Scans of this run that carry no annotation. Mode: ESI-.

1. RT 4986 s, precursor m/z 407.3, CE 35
strong (>30%): 389.3
medium (5-30%): 343.4 361.2
weak (<5%): 311.0 329.4

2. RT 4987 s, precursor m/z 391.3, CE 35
strong (>30%): 345.3
medium (5-30%): 327.4 373.4
weak (<5%): 299.3 323.2 337.3 372.8 374.3

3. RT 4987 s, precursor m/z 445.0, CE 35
strong (>30%): 381.0
weak (<5%): 388.4 399.3 401.2 426.8

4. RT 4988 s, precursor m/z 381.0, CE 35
strong (>30%): 119.0 231.0 319.0 337.4 362.5 363.4
medium (5-30%): 154.2 155.1 232.0 251.3 255.1 281.1 323.3 361.2

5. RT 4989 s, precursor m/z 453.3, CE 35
strong (>30%): 407.4
medium (5-30%): 435.0

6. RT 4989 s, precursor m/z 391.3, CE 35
strong (>30%): 345.3
medium (5-30%): 327.3 337.1 373.3
weak (<5%): 229.3 305.1 355.5 371.1 375.3

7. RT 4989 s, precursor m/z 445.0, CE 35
strong (>30%): 381.0
medium (5-30%): 426.9
weak (<5%): 388.5 389.4 399.3 400.7

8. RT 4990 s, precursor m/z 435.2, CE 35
strong (>30%): 345.9 391.3 417.1
medium (5-30%): 297.1 371.5 375.4 389.0 397.3 398.0 399.3 413.5 417.9 427.2 434.9

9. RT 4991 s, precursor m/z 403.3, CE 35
strong (>30%): 339.3 357.2
medium (5-30%): 359.2 368.4 385.4 386.2 387.4
weak (<5%): 145.0 185.1 367.2 373.0 375.0 384.2 401.3

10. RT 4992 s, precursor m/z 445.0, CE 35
strong (>30%): 381.2
weak (<5%): 388.6 399.2 401.3 426.3 427.0

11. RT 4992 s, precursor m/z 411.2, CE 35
strong (>30%): 305.2 339.4 352.9 357.4 367.3 393.3 395.1
medium (5-30%): 263.4 321.3 341.2 342.9 349.3 351.2 375.1

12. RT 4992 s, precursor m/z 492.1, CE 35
strong (>30%): 454.3 455.5 456.3
medium (5-30%): 445.5 473.7
weak (<5%): 396.1

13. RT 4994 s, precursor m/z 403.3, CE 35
strong (>30%): 339.4 357.3
medium (5-30%): 359.1 384.7 385.5 387.3
weak (<5%): 149.1 307.1 311.5 356.6 360.4 367.1 371.3 394.2

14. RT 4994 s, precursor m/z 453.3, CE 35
strong (>30%): 407.4
weak (<5%): 434.5 435.1

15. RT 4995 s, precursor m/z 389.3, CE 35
strong (>30%): 371.3
medium (5-30%): 343.3 372.4 373.4
weak (<5%): 185.2 191.2 353.2 355.4

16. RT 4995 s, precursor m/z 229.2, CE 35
strong (>30%): 183.2 185.1 209.0 211.2
medium (5-30%): 141.1 157.1 161.0 167.1 169.2 170.9 181.0 201.1 212.9 221.2

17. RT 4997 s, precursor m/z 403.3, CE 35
strong (>30%): 339.3 357.1
medium (5-30%): 359.0 367.3 385.4 387.3
weak (<5%): 155.2 213.2 272.8 323.1 384.8

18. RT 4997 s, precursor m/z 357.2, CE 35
strong (>30%): 339.3
medium (5-30%): 323.3 341.4
weak (<5%): 187.0 201.1 229.3 243.2 255.2 257.2 271.3 285.3 287.3 315.3

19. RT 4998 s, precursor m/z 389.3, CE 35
strong (>30%): 371.3
medium (5-30%): 343.3 353.3 372.4 373.5
weak (<5%): 191.0 339.3

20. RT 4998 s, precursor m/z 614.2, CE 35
strong (>30%): 476.1 567.3 568.6 569.5 570.5 575.4 578.2 595.5 596.3 597.3 604.5
medium (5-30%): 344.0 440.3 605.2

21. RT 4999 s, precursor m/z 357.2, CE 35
strong (>30%): 339.3
medium (5-30%): 299.2 323.3 341.3
weak (<5%): 171.2 201.2 229.1 243.1 257.2 271.2 285.3 311.1 315.3 321.2

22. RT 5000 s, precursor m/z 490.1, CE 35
strong (>30%): 454.3
weak (<5%): 443.3 444.3 453.3 471.4

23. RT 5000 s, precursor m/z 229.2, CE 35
strong (>30%): 183.2 209.1 211.3
medium (5-30%): 141.0 145.0 161.8 166.9 169.1 171.1 180.9 185.2 199.5 213.1 227.2

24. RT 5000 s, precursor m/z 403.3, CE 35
strong (>30%): 341.5 359.3 387.3
medium (5-30%): 300.2 340.7 373.0 388.5 389.5
weak (<5%): 327.5 351.5 357.3 360.7 361.5 375.7

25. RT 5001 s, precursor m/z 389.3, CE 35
strong (>30%): 371.3
medium (5-30%): 343.2 372.3 373.4
weak (<5%): 163.0 173.1 191.2 199.3 213.3 345.1 353.2

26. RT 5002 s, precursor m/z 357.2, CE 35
strong (>30%): 339.3
medium (5-30%): 285.3 323.4 341.4
weak (<5%): 185.0 201.1 243.2 257.2 269.3 271.3 273.2 297.5 299.5 313.1

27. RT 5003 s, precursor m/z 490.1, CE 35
strong (>30%): 454.2
medium (5-30%): 453.6
weak (<5%): 443.6 444.5 455.1 471.3 471.9 473.0

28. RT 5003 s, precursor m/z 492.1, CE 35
strong (>30%): 454.3 456.2
medium (5-30%): 445.6 455.2 473.2 474.1
weak (<5%): 446.4 447.5 457.1 475.1 477.6

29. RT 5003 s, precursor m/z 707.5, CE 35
strong (>30%): 277.3 279.4 660.9
medium (5-30%): 445.2 517.7 537.6 650.1 651.1 662.5 663.2 682.1 687.8 688.6 707.8

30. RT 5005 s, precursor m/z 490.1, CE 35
strong (>30%): 454.2
weak (<5%): 444.5 471.4 472.3 473.1

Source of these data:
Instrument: LTQ-FT (Thermo Fisher Scientific)
Run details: a blank or control run
Project: LC-MS analysis of parsley
